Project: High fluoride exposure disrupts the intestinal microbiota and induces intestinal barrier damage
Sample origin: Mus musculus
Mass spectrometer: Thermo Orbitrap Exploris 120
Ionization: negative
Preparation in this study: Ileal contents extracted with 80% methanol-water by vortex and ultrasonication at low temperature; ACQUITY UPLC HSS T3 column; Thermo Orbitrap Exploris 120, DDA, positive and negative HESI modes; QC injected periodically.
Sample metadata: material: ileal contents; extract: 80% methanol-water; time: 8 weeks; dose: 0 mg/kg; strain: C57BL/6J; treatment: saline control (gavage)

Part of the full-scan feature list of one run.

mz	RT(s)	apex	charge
497.0675	187	5.3e5	-
246.9913	187	1.2e6	1
313.0923	187	1.0e6	1
293.0777	187	8.4e5	1
204.0299	187	1.1e6	1
324.0224	187	9.6e5	1
402.1218	187	8.8e5	1
158.0819	187	6.5e5	-
502.0465	187	5.1e5	1
332.0439	187	4.9e5	1
288.1559	187	4.6e5	-
381.0787	187	4.6e5	-
385.1397	187	4.3e5	1
321.0644	187	4.3e5	1
465.1380	187	4.0e5	1
235.1085	188	6.7e5	1
163.0397	188	5.2e5	-
265.1190	188	4.7e5	1
129.0191	188	7.4e5	1
284.1246	188	4.6e5	-
363.1082	188	4.6e5	1
496.9968	188	3.8e5	-
188.9860	188	2.9e6	1
343.9622	188	8.5e5	1
404.0747	188	5.0e5	1
276.0001	188	3.8e5	-
345.0752	188	1.1e6	1
317.9742	189	5.5e5	1
718.3615	189	4.4e5	1
291.0982	189	4.0e5	1
361.1428	190	7.7e5	1
75.0086	190	1.4e6	-
645.3091	190	1.2e6	1
274.0386	190	1.0e6	1
359.0543	190	7.3e5	1
225.0764	190	6.9e5	1
295.1061	190	4.2e5	1
241.1190	190	9.7e5	1
128.0351	190	9.7e5	1
281.1115	190	7.7e5	1
224.8658	190	7.1e5	-
322.1249	190	5.9e5	1
224.0561	190	2.2e6	-
342.1660	190	4.6e5	1
293.1138	190	4.6e5	1
539.2347	191	4.1e5	-
359.0435	191	7.8e5	1
235.0721	191	4.8e5	-
279.0982	191	2.6e6	1
395.1314	191	1.7e6	1
261.0876	191	8.6e5	1
269.1502	192	7.9e5	1
286.0022	192	6.6e5	1
395.1552	192	6.0e5	1
146.9383	192	3.9e5	-
222.0768	192	9.5e5	1
351.1194	192	5.7e5	1
158.0820	192	1.6e6	1
506.1874	192	6.0e5	1
229.1554	192	7.9e5	1
479.1687	192	4.8e5	1
162.8388	193	8.5e5	-
254.0125	193	6.2e5	1
401.1082	193	5.8e5	1
197.8076	193	4.6e5	-
87.0086	193	1.5e6	-
463.1489	193	9.9e5	1
258.9914	194	1.7e6	1
350.8951	194	6.4e5	1
299.0768	194	5.3e5	1
387.0926	194	5.2e5	1
315.9264	194	4.7e5	-
148.0435	194	4.5e5	-
381.1151	194	1.5e6	1
75.0086	194	1.3e6	-
142.0507	194	4.8e5	-
252.0873	194	4.5e5	1
253.0495	194	4.1e5	-
303.0618	194	3.0e6	1
427.0814	194	6.5e5	1
241.1077	194	1.0e6	1
702.3306	194	9.3e5	1
227.1034	194	4.3e5	1
313.0538	194	4.2e5	-
188.0350	195	1.5e6	1
181.0503	195	8.9e5	-
395.1550	195	7.1e5	1
342.1662	195	5.3e5	1
519.1434	195	5.3e5	1
360.1767	195	4.4e5	1
425.0751	196	8.7e5	1
227.9968	196	4.2e5	-
261.1241	196	6.7e5	1
216.0874	196	6.0e5	1
187.8607	196	5.8e5	-
433.1132	197	3.2e6	1
369.1771	197	2.7e6	1
388.1716	197	1.1e6	-
260.1499	197	7.9e5	1
222.0768	197	5.1e5	1
